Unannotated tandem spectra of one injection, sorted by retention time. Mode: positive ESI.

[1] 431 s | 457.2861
109.1019 -- 24 / 119.0861 -- 30 / 121.0551 -- 26 / 121.0906 -- 25 / 135.1135 -- 45 / 137.0575 -- 26
137.0936 -- 86 / 147.1146 -- 33 / 149.0983 -- 41 / 161.1346 -- 46 / 165.0896 -- 999 / 166.0946 -- 52
173.1283 -- 38 / 177.0895 -- 29 / 179.0727 -- 26 / 179.1055 -- 28 / 183.0427 -- 26 / 203.1481 -- 36
205.1228 -- 57 / 244.0046 -- 24 / 307.2703 -- 25 / 321.2770 -- 67 / 322.2886 -- 27 / 337.1840 -- 28
341.2244 -- 28 / 357.2314 -- 47 / 455.3112 -- 45 / 455.3591 -- 28

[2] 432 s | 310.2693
96.0450 -- 48 / 105.0688 -- 62 / 107.0827 -- 50 / 109.0464 -- 34 / 110.0573 -- 295 / 111.0633 -- 46
121.1027 -- 44 / 122.0602 -- 37 / 124.0731 -- 130 / 135.1180 -- 33 / 137.1341 -- 44 / 176.1183 -- 34
177.1603 -- 40 / 208.2036 -- 50 / 210.0204 -- 35 / 236.1982 -- 82 / 237.1127 -- 44 / 241.2673 -- 34
250.2153 -- 50 / 264.2674 -- 307 / 274.2460 -- 47 / 292.2037 -- 42 / 292.2652 -- 999 / 293.2678 -- 273

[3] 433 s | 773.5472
184.0739 -- 40 / 201.0370 -- 46 / 257.0174 -- 55 / 267.1432 -- 40 / 283.1712 -- 76 / 313.2691 -- 43
339.1668 -- 54 / 339.2200 -- 360 / 340.2248 -- 110 / 355.2010 -- 42 / 357.2292 -- 999 / 358.2339 -- 245
375.2393 -- 271 / 376.2576 -- 61 / 380.2391 -- 49 / 398.2654 -- 40 / 417.3304 -- 45 / 418.3448 -- 48
437.2809 -- 47 / 457.2695 -- 59 / 457.3280 -- 175 / 458.3303 -- 70 / 472.2978 -- 46 / 473.2751 -- 82
474.2714 -- 50 / 491.2666 -- 69 / 771.4849 -- 96 / 771.5562 -- 64

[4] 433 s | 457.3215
109.0991 -- 78 / 115.0344 -- 102 / 119.0844 -- 141 / 121.0981 -- 107 / 123.0795 -- 60 / 131.0809 -- 71
133.0981 -- 61 / 135.1160 -- 67 / 137.0553 -- 164 / 137.0956 -- 108 / 144.0797 -- 79 / 147.1159 -- 73
149.0962 -- 192 / 159.1147 -- 72 / 165.0897 -- 999 / 166.0914 -- 92 / 171.1168 -- 80 / 173.1334 -- 73
183.1130 -- 65 / 185.1340 -- 103 / 201.1708 -- 79 / 253.1929 -- 65 / 271.2021 -- 207 / 301.2546 -- 117
313.2730 -- 75 / 321.2700 -- 184 / 339.2217 -- 121 / 455.3329 -- 276

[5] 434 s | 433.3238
105.0684 -- 37 / 107.0847 -- 28 / 131.0845 -- 34 / 135.1150 -- 38 / 147.1164 -- 87 / 149.0974 -- 30
149.1317 -- 33 / 150.0666 -- 63 / 151.0719 -- 27 / 157.1003 -- 30 / 159.1176 -- 31 / 161.1311 -- 900
162.1338 -- 116 / 163.1098 -- 55 / 177.0899 -- 248 / 179.1051 -- 69 / 197.1290 -- 28 / 199.1467 -- 32
201.1633 -- 54 / 213.1644 -- 39 / 215.1812 -- 46 / 253.1951 -- 306 / 254.1979 -- 51 / 271.2051 -- 304
272.2068 -- 104 / 289.2158 -- 999 / 290.2166 -- 233 / 433.3298 -- 35

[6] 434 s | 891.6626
123.0379 -- 47 / 128.0690 -- 32 / 137.1322 -- 33 / 138.1004 -- 33 / 180.1044 -- 33 / 215.0105 -- 33
321.2779 -- 59 / 399.1636 -- 36 / 417.3362 -- 49 / 453.3180 -- 37 / 455.3330 -- 322 / 456.3252 -- 311
457.3285 -- 999 / 458.3306 -- 284 / 459.3325 -- 74 / 461.2668 -- 105 / 473.2830 -- 33 / 537.2991 -- 35
889.5404 -- 55

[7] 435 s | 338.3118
254.2822 -- 35 / 268.2992 -- 999 / 269.3030 -- 161 / 270.3108 -- 24 / 310.3205 -- 34 / 338.3162 -- 370

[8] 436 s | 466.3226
98.0945 -- 23 / 107.0850 -- 23 / 119.0816 -- 22 / 137.0957 -- 32 / 147.1149 -- 25 / 149.0957 -- 58
155.0069 -- 43 / 161.1291 -- 26 / 165.0898 -- 330 / 166.0942 -- 56 / 173.1326 -- 29 / 175.1482 -- 30
177.0899 -- 33 / 189.1297 -- 31 / 198.0512 -- 30 / 294.3158 -- 999 / 295.3171 -- 278 / 312.3248 -- 211
313.3314 -- 51 / 392.2897 -- 47 / 448.3248 -- 30 / 449.3123 -- 21 / 463.3038 -- 104 / 464.2999 -- 26

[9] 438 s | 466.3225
98.9840 -- 24 / 155.0095 -- 39 / 165.0894 -- 60 / 294.3148 -- 999 / 295.3179 -- 202 / 296.3216 -- 22
312.3248 -- 222 / 313.3285 -- 52 / 392.2927 -- 43 / 448.3169 -- 28

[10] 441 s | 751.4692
87.0418 -- 36 / 203.1053 -- 34 / 267.1183 -- 41 / 293.1768 -- 38 / 319.2121 -- 41 / 321.2355 -- 95
339.2176 -- 33 / 363.2935 -- 38 / 368.2184 -- 40 / 388.6888 -- 30 / 422.3062 -- 30 / 455.3237 -- 34
457.2273 -- 38 / 457.3509 -- 34 / 470.3110 -- 32 / 486.3619 -- 34 / 606.4164 -- 30 / 622.0243 -- 35
693.4409 -- 31 / 749.4264 -- 35 / 751.4805 -- 999

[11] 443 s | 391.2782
109.0634 -- 50 / 109.1029 -- 28 / 121.0640 -- 40 / 137.0583 -- 999 / 137.0993 -- 29 / 138.0432 -- 21
138.0620 -- 74 / 149.0986 -- 47 / 151.0760 -- 49 / 163.0737 -- 107 / 164.0809 -- 46 / 165.0907 -- 202
177.0899 -- 539 / 178.0937 -- 70 / 189.0935 -- 23 / 191.1059 -- 227 / 192.1117 -- 22 / 205.1218 -- 39
373.2753 -- 24

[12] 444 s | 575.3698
121.0980 -- 8 / 162.0416 -- 7 / 227.0232 -- 8 / 228.0625 -- 8 / 235.1115 -- 8 / 239.1254 -- 9
442.2149 -- 8 / 453.3445 -- 8 / 502.2914 -- 8 / 517.3206 -- 11 / 517.3707 -- 118 / 518.3683 -- 26
572.0280 -- 7 / 573.0363 -- 7 / 573.3855 -- 8 / 575.3779 -- 999

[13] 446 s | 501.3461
205.0363 -- 32 / 229.0727 -- 23 / 235.1033 -- 23 / 279.1548 -- 26 / 312.1973 -- 25 / 321.2822 -- 24
333.1546 -- 27 / 335.2590 -- 23 / 355.2125 -- 33 / 367.1763 -- 25 / 443.3179 -- 29 / 483.3361 -- 55
498.3723 -- 23 / 498.4207 -- 23 / 499.3394 -- 155 / 501.3533 -- 999

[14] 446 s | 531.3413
123.0773 -- 166 / 135.1170 -- 179 / 163.0434 -- 170 / 165.0116 -- 166 / 165.0909 -- 496 / 200.9960 -- 190
231.0963 -- 166 / 267.1138 -- 216 / 283.2026 -- 244 / 293.1404 -- 183 / 473.3075 -- 412 / 473.3451 -- 999
474.3457 -- 365 / 529.3431 -- 240

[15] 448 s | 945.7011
321.2752 -- 39 / 483.3458 -- 59 / 484.3523 -- 999 / 485.3587 -- 884 / 486.3606 -- 189

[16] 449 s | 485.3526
160.0728 -- 15 / 321.2751 -- 569 / 322.2809 -- 119 / 323.2811 -- 12 / 485.3589 -- 999

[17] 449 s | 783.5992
321.2750 -- 53 / 483.3416 -- 42 / 484.3513 -- 547 / 485.3584 -- 999 / 486.3624 -- 310 / 487.3637 -- 45

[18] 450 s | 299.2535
79.0521 -- 185 / 81.0671 -- 367 / 91.0513 -- 355 / 95.0839 -- 999 / 96.0878 -- 84 / 97.0999 -- 154
105.0681 -- 281 / 107.0842 -- 506 / 109.0651 -- 87 / 109.0992 -- 807 / 119.0843 -- 290 / 121.0992 -- 115
123.1152 -- 682 / 133.0990 -- 441 / 137.0944 -- 82 / 141.1263 -- 503 / 142.1289 -- 101 / 147.1159 -- 290
149.1311 -- 106 / 151.1479 -- 85 / 161.1304 -- 125 / 169.1566 -- 87 / 175.1450 -- 107 / 183.1747 -- 122
189.1624 -- 187 / 235.2406 -- 133 / 245.2256 -- 247 / 253.2541 -- 154

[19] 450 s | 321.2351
81.0710 -- 27 / 89.9559 -- 38 / 97.1035 -- 46 / 133.0948 -- 31 / 137.0991 -- 67 / 151.0905 -- 27
165.0877 -- 49 / 179.0751 -- 27 / 183.1048 -- 37 / 187.0696 -- 32 / 189.0818 -- 28 / 193.1216 -- 41
197.0892 -- 25 / 199.1041 -- 75 / 201.1132 -- 38 / 203.0948 -- 30 / 215.0949 -- 75 / 218.1089 -- 37
219.1287 -- 46 / 235.1242 -- 42 / 238.1444 -- 40 / 251.0869 -- 25 / 285.1430 -- 29 / 303.1888 -- 36
310.2150 -- 30 / 321.2383 -- 999

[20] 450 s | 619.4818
321.2391 -- 999 / 322.2424 -- 209 / 323.2459 -- 20 / 540.0058 -- 31

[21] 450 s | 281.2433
77.0354 -- 85 / 79.0519 -- 272 / 81.0678 -- 569 / 91.0520 -- 433 / 92.0568 -- 90 / 93.0674 -- 225
95.0844 -- 999 / 96.0855 -- 103 / 97.0620 -- 93 / 97.0997 -- 250 / 105.0688 -- 619 / 106.0712 -- 120
107.0839 -- 621 / 108.0874 -- 140 / 109.0623 -- 102 / 109.0991 -- 919 / 119.0844 -- 429 / 121.1003 -- 184
123.1151 -- 377 / 133.1003 -- 419 / 135.1154 -- 169 / 137.1315 -- 130 / 141.1215 -- 96 / 147.1171 -- 295
149.1326 -- 113 / 161.1316 -- 148 / 183.1754 -- 85 / 245.2211 -- 157

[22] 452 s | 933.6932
337.2049 -- 50 / 355.2152 -- 262 / 356.2186 -- 45 / 373.2260 -- 141 / 374.2289 -- 25 / 635.4547 -- 999
636.4586 -- 371 / 637.4603 -- 76

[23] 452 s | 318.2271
95.0848 -- 363 / 97.0988 -- 325 / 107.0855 -- 365 / 109.0989 -- 856 / 121.0999 -- 344 / 122.0716 -- 294
123.1176 -- 833 / 133.0943 -- 423 / 137.0941 -- 379 / 141.1260 -- 935 / 151.0437 -- 290 / 159.0352 -- 408
161.1313 -- 354 / 165.0918 -- 999 / 179.0578 -- 383 / 181.0926 -- 315 / 189.0821 -- 317 / 205.0733 -- 491
207.0904 -- 639 / 213.0796 -- 450 / 217.1114 -- 829 / 219.1296 -- 717 / 227.1335 -- 334 / 231.0924 -- 535
235.1194 -- 452 / 237.1360 -- 452 / 253.2512 -- 624 / 261.1052 -- 609

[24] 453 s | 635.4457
321.2395 -- 50 / 337.1218 -- 32 / 337.2051 -- 174 / 338.2072 -- 38 / 355.2147 -- 999 / 356.2179 -- 211
357.2209 -- 25 / 373.2258 -- 664 / 374.2274 -- 106 / 378.2362 -- 38 / 635.4542 -- 186

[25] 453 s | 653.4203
189.0052 -- 50 / 191.0208 -- 48 / 203.0216 -- 87 / 215.0570 -- 280 / 217.0532 -- 45 / 243.0555 -- 48
271.0840 -- 165 / 273.0795 -- 65 / 284.0909 -- 71 / 285.1015 -- 71 / 289.0926 -- 130 / 291.0880 -- 50
297.1012 -- 47 / 299.1107 -- 79 / 301.0990 -- 40 / 351.1621 -- 56 / 353.1768 -- 184 / 355.1802 -- 90
371.1886 -- 999 / 372.1905 -- 200 / 373.1877 -- 495 / 374.1881 -- 129 / 375.1851 -- 164 / 389.1957 -- 46
391.2003 -- 121 / 393.1970 -- 50 / 651.4294 -- 46 / 653.4233 -- 100

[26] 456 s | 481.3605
118.8962 -- 23 / 121.1044 -- 24 / 137.0951 -- 44 / 149.0968 -- 26 / 149.1360 -- 48 / 165.0458 -- 25
165.0898 -- 999 / 166.0946 -- 166 / 179.1074 -- 24 / 203.1053 -- 34 / 205.1205 -- 41 / 217.1179 -- 23
221.1141 -- 28 / 241.1480 -- 25 / 317.2403 -- 26 / 321.2769 -- 721 / 322.2839 -- 36 / 335.2188 -- 43
337.2091 -- 39 / 340.2292 -- 31 / 365.2021 -- 25 / 397.3163 -- 41 / 481.3673 -- 67

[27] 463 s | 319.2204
93.0683 -- 25 / 107.0844 -- 32 / 119.0858 -- 42 / 122.0708 -- 51 / 137.0936 -- 236 / 147.1187 -- 28
165.0897 -- 999 / 166.0917 -- 109 / 177.0942 -- 25 / 191.1072 -- 43 / 205.1217 -- 39 / 207.0518 -- 22

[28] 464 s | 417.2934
135.1139 -- 34 / 137.0588 -- 999 / 137.0951 -- 75 / 138.0591 -- 90 / 149.0939 -- 49 / 161.1388 -- 30
165.0905 -- 392 / 166.0889 -- 27 / 177.0905 -- 113 / 177.1265 -- 30 / 191.1054 -- 108 / 195.1372 -- 25
203.1035 -- 21 / 205.1233 -- 75 / 215.1779 -- 36 / 216.1765 -- 21 / 415.3314 -- 35

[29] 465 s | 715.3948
121.0982 -- 25 / 137.0577 -- 38 / 148.1198 -- 18 / 158.1118 -- 20 / 165.0867 -- 29 / 172.1192 -- 26
189.1158 -- 21 / 195.1058 -- 23 / 197.0627 -- 19 / 247.1279 -- 42 / 252.0344 -- 18 / 307.2385 -- 20
317.2033 -- 24 / 384.1302 -- 21 / 397.1698 -- 25 / 402.2343 -- 24 / 417.3304 -- 19 / 465.1304 -- 20
465.2088 -- 96 / 466.2252 -- 37 / 469.2781 -- 32 / 491.2608 -- 285 / 492.2645 -- 97 / 553.3469 -- 22
601.5062 -- 22 / 713.1011 -- 18 / 713.4774 -- 21 / 715.4005 -- 999

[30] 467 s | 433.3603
123.0803 -- 52 / 137.0575 -- 48 / 151.0742 -- 999 / 152.0786 -- 176 / 153.0857 -- 23 / 161.1340 -- 38
163.1073 -- 32 / 177.0921 -- 117 / 191.1042 -- 136 / 192.1102 -- 20 / 205.1228 -- 127 / 219.1408 -- 22
317.1976 -- 32

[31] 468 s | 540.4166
84.0786 -- 36 / 102.0897 -- 177 / 116.0737 -- 22 / 123.1153 -- 165 / 135.1171 -- 25 / 184.0728 -- 24
206.0566 -- 21 / 223.0599 -- 30 / 223.1047 -- 28 / 225.0387 -- 29 / 255.2289 -- 20 / 275.1051 -- 23
283.1759 -- 27 / 283.2635 -- 430 / 284.2643 -- 96 / 300.2838 -- 41 / 340.3205 -- 999 / 341.3219 -- 296
342.3318 -- 48 / 366.3460 -- 64 / 457.3557 -- 22 / 537.2519 -- 21

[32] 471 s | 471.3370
151.0727 -- 42 / 152.0794 -- 13 / 207.0313 -- 9 / 207.1223 -- 9 / 213.0871 -- 23 / 214.0884 -- 11
225.0363 -- 11 / 243.0546 -- 12 / 261.0653 -- 11 / 310.1899 -- 12 / 311.1967 -- 9 / 311.6970 -- 9
311.9898 -- 9 / 319.1123 -- 9 / 321.2399 -- 13 / 321.2756 -- 149 / 322.2775 -- 30 / 433.2182 -- 9
451.3069 -- 12 / 469.2444 -- 12 / 469.3289 -- 25 / 471.3427 -- 999

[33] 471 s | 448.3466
149.0945 -- 31 / 151.0742 -- 123 / 152.0815 -- 88 / 164.0816 -- 236 / 165.0880 -- 63 / 189.0904 -- 122
190.0961 -- 25 / 191.1062 -- 999 / 192.1087 -- 129 / 203.1054 -- 31 / 430.3439 -- 56

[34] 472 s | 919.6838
321.2758 -- 21 / 469.3302 -- 32 / 470.3361 -- 203 / 471.3440 -- 999 / 472.3474 -- 286 / 473.3492 -- 39

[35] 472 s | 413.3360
123.0765 -- 29 / 135.0795 -- 67 / 145.1008 -- 29 / 149.0945 -- 73 / 151.0740 -- 999 / 152.0818 -- 32
162.0690 -- 37 / 163.0781 -- 43 / 163.1106 -- 41 / 165.0918 -- 56 / 175.1091 -- 30 / 176.0817 -- 54
177.0902 -- 472 / 178.0909 -- 71 / 185.0961 -- 35 / 188.0816 -- 96 / 189.0893 -- 81 / 190.0953 -- 46
191.0639 -- 29 / 191.1058 -- 549 / 192.1084 -- 84 / 202.0965 -- 62 / 203.1039 -- 210 / 204.1119 -- 44
205.1220 -- 300 / 217.1224 -- 201 / 218.1284 -- 40 / 231.1324 -- 44

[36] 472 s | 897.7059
151.0742 -- 241 / 177.0908 -- 55 / 191.1059 -- 110 / 203.1055 -- 60 / 205.1204 -- 77 / 217.1194 -- 28
221.1174 -- 60 / 231.1360 -- 42 / 413.3389 -- 124 / 414.3424 -- 33 / 431.2534 -- 22 / 431.3507 -- 999
432.3549 -- 276 / 433.3600 -- 38

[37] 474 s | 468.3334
84.0809 -- 138 / 87.0995 -- 111 / 107.0815 -- 148 / 109.1004 -- 141 / 135.1086 -- 118 / 151.0718 -- 999
152.0810 -- 276 / 155.0059 -- 145 / 165.0905 -- 154 / 167.0955 -- 139 / 177.0901 -- 240 / 177.1568 -- 139
189.1264 -- 167 / 189.1602 -- 111 / 191.1039 -- 338 / 203.0978 -- 155 / 205.1221 -- 139 / 213.0879 -- 219
219.1395 -- 174 / 221.1160 -- 246 / 249.9619 -- 112 / 261.0578 -- 129 / 301.1447 -- 111 / 321.2792 -- 615
379.3074 -- 121 / 425.3488 -- 111 / 431.3549 -- 151 / 465.2573 -- 158

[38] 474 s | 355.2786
81.0646 -- 239 / 84.0861 -- 230 / 91.0533 -- 373 / 95.0846 -- 628 / 96.0894 -- 292 / 109.0997 -- 596
111.0770 -- 260 / 119.0835 -- 250 / 121.1009 -- 510 / 123.1147 -- 348 / 133.0851 -- 225 / 133.0981 -- 241
135.1167 -- 257 / 136.0306 -- 209 / 160.0758 -- 234 / 160.0984 -- 299 / 161.1340 -- 336 / 163.1467 -- 304
165.1653 -- 188 / 173.1038 -- 999 / 175.1504 -- 250 / 178.9880 -- 197 / 189.1641 -- 283 / 197.1378 -- 232
264.2401 -- 211 / 284.3467 -- 248 / 337.2746 -- 239 / 353.3450 -- 371

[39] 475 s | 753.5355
165.0892 -- 82 / 168.0987 -- 35 / 223.0884 -- 35 / 328.1569 -- 63 / 425.3402 -- 47 / 431.3546 -- 27
454.2415 -- 29 / 471.3443 -- 104 / 481.3635 -- 33 / 532.4117 -- 38 / 590.4318 -- 27 / 592.3458 -- 32
592.4357 -- 999 / 593.4376 -- 420 / 594.4404 -- 104 / 608.3660 -- 30 / 608.4180 -- 37 / 609.4503 -- 31
610.4406 -- 215 / 611.4453 -- 47 / 626.4474 -- 30 / 627.4447 -- 27 / 715.5049 -- 27 / 717.5167 -- 89
718.5193 -- 33 / 733.5114 -- 67 / 734.5047 -- 31 / 751.5319 -- 89

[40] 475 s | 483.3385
123.0391 -- 37 / 123.1141 -- 31 / 133.1000 -- 31 / 166.0923 -- 28 / 171.1182 -- 38 / 175.1411 -- 37
186.1174 -- 25 / 190.1635 -- 25 / 191.1032 -- 28 / 219.1756 -- 29 / 229.0784 -- 29 / 237.1278 -- 34
239.0851 -- 31 / 268.1790 -- 26 / 319.2088 -- 40 / 319.2597 -- 763 / 320.2645 -- 234 / 321.2682 -- 73
397.2780 -- 56 / 423.2139 -- 34 / 481.2875 -- 28 / 481.3614 -- 164 / 483.3439 -- 999

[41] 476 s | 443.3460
109.1004 -- 27 / 119.0844 -- 22 / 121.0981 -- 42 / 137.0871 -- 34 / 147.1164 -- 23 / 149.0967 -- 66
151.0739 -- 61 / 163.1522 -- 26 / 165.0900 -- 999 / 166.0939 -- 125 / 177.0934 -- 46 / 179.0433 -- 21
179.0697 -- 134 / 184.9505 -- 35 / 191.1076 -- 50 / 192.1059 -- 26 / 205.1240 -- 42 / 205.1615 -- 20
214.1727 -- 23 / 215.1813 -- 31 / 217.1228 -- 23 / 241.1917 -- 21 / 283.1086 -- 20 / 333.2819 -- 21
395.3409 -- 22

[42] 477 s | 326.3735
110.0701 -- 25 / 139.0468 -- 24 / 186.2204 -- 413 / 187.2221 -- 51 / 193.0511 -- 44 / 202.8634 -- 26
326.3780 -- 999

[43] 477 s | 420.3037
81.0691 -- 65 / 93.0700 -- 53 / 119.0451 -- 203 / 121.0987 -- 53 / 123.0424 -- 235 / 136.0738 -- 999
137.0747 -- 130 / 147.0443 -- 203 / 165.0535 -- 500 / 166.0623 -- 64 / 182.0822 -- 314 / 204.1096 -- 60
237.0180 -- 52 / 335.1612 -- 62

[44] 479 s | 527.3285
107.0866 -- 52 / 137.0921 -- 85 / 149.0967 -- 56 / 150.1075 -- 55 / 161.1300 -- 55 / 164.0834 -- 234
165.0900 -- 999 / 166.0684 -- 47 / 166.0958 -- 135 / 178.0967 -- 58 / 179.1771 -- 47 / 184.0734 -- 56
189.1593 -- 48 / 191.1041 -- 109 / 205.1177 -- 59 / 219.1370 -- 59 / 225.1826 -- 56 / 238.8503 -- 48
251.0913 -- 79 / 344.1588 -- 49 / 418.2318 -- 53 / 428.3658 -- 151 / 525.3715 -- 69

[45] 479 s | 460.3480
81.0673 -- 26 / 105.0705 -- 26 / 135.1182 -- 31 / 145.1048 -- 49 / 149.0934 -- 94 / 159.1134 -- 24
163.0756 -- 36 / 164.0824 -- 75 / 165.0901 -- 999 / 166.0948 -- 188 / 166.1235 -- 48 / 175.1531 -- 32
177.0983 -- 25 / 179.0699 -- 74 / 187.1057 -- 48 / 188.1550 -- 24 / 190.0914 -- 28 / 191.1074 -- 49
201.1661 -- 26 / 203.1083 -- 56 / 204.1273 -- 26 / 205.1183 -- 130 / 219.1395 -- 42 / 243.1421 -- 26
255.1217 -- 33 / 442.3434 -- 52 / 443.3681 -- 30 / 444.3571 -- 51

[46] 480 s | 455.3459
109.1000 -- 152 / 119.0837 -- 157 / 121.0977 -- 96 / 133.1007 -- 149 / 135.1101 -- 89 / 137.0615 -- 92
145.0922 -- 76 / 147.1167 -- 78 / 151.0714 -- 162 / 159.1127 -- 74 / 161.1300 -- 126 / 163.1491 -- 74
165.0896 -- 177 / 173.1072 -- 999 / 174.1121 -- 113 / 175.1417 -- 156 / 177.1654 -- 85 / 187.1450 -- 218
188.1487 -- 76 / 189.1642 -- 184 / 191.1798 -- 153 / 201.1626 -- 753 / 202.1659 -- 149 / 203.1782 -- 179
215.1738 -- 140 / 235.1640 -- 85 / 247.1659 -- 179 / 409.3466 -- 98

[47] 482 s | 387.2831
95.0869 -- 58 / 119.0842 -- 47 / 123.0784 -- 33 / 135.0788 -- 31 / 139.0745 -- 36 / 145.0965 -- 44
149.0923 -- 32 / 151.0748 -- 178 / 152.0762 -- 27 / 159.0779 -- 29 / 161.1092 -- 25 / 163.1082 -- 41
163.1449 -- 30 / 164.1214 -- 26 / 173.1009 -- 25 / 175.0723 -- 30 / 175.1085 -- 67 / 176.0834 -- 64
177.0873 -- 165 / 177.1259 -- 32 / 187.1120 -- 23 / 189.1254 -- 99 / 191.1056 -- 999 / 192.1091 -- 111
205.1193 -- 139 / 206.1257 -- 26 / 219.1370 -- 31 / 225.0416 -- 26

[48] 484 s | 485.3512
109.0998 -- 48 / 187.0914 -- 59 / 204.0839 -- 49 / 209.0784 -- 52 / 222.9786 -- 48 / 225.9674 -- 50
281.1844 -- 51 / 311.1846 -- 75 / 312.1928 -- 74 / 318.1307 -- 68 / 321.2766 -- 719 / 322.2772 -- 200
323.1890 -- 60 / 329.1989 -- 301 / 330.1932 -- 113 / 331.2090 -- 49 / 334.1685 -- 57 / 357.1573 -- 61
433.1230 -- 48 / 443.2463 -- 47 / 449.2652 -- 101 / 450.2462 -- 52 / 461.2475 -- 117 / 483.3611 -- 151
485.3578 -- 999

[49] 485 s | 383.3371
121.0652 -- 26 / 125.0571 -- 26 / 135.0428 -- 36 / 147.1172 -- 27 / 160.1004 -- 122 / 161.1012 -- 38
162.1087 -- 35 / 173.1055 -- 172 / 174.1093 -- 56 / 187.1280 -- 47 / 203.1398 -- 45 / 205.0134 -- 40
206.1041 -- 29 / 229.1676 -- 28 / 245.9284 -- 28 / 257.2043 -- 38 / 303.1835 -- 30 / 322.3143 -- 43
331.9217 -- 36 / 364.3144 -- 27 / 381.3345 -- 32 / 383.3426 -- 999

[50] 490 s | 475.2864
134.1015 -- 41 / 135.0796 -- 53 / 147.1182 -- 78 / 164.0789 -- 35 / 165.0930 -- 113 / 199.1464 -- 39
229.1925 -- 40 / 251.0061 -- 61 / 251.0463 -- 999 / 252.0493 -- 106 / 307.0687 -- 82 / 307.1085 -- 860
308.1096 -- 191 / 327.3286 -- 50 / 362.0500 -- 42 / 363.1723 -- 609 / 364.1703 -- 203 / 419.2270 -- 52
473.3372 -- 47

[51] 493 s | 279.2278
78.0412 -- 71 / 79.0451 -- 73 / 81.0673 -- 123 / 91.0525 -- 147 / 93.0686 -- 406 / 94.0717 -- 76
95.0840 -- 999 / 105.0690 -- 261 / 107.0827 -- 370 / 108.0894 -- 108 / 109.0644 -- 93 / 109.0999 -- 917
110.1021 -- 83 / 117.0657 -- 88 / 119.0841 -- 207 / 121.1005 -- 182 / 123.1154 -- 336 / 131.0829 -- 178
133.0999 -- 175 / 135.1155 -- 90 / 137.0938 -- 103 / 137.1293 -- 73 / 145.0988 -- 138 / 147.1142 -- 186
149.1290 -- 82 / 159.1140 -- 84 / 161.1317 -- 74 / 173.1317 -- 113

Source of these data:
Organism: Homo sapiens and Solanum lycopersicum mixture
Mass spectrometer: maXis
Study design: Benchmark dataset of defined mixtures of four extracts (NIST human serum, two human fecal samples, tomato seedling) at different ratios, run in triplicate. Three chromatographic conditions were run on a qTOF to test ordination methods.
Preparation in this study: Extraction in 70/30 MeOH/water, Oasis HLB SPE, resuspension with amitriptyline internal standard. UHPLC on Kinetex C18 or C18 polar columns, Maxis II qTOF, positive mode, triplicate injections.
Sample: extract: 70/30 methanol/water, SPE Oasis HLB; serum percent: 0; material: mixture of human serum (NIST SRM 1950), human fecal extracts and tomato seedling extract
Title: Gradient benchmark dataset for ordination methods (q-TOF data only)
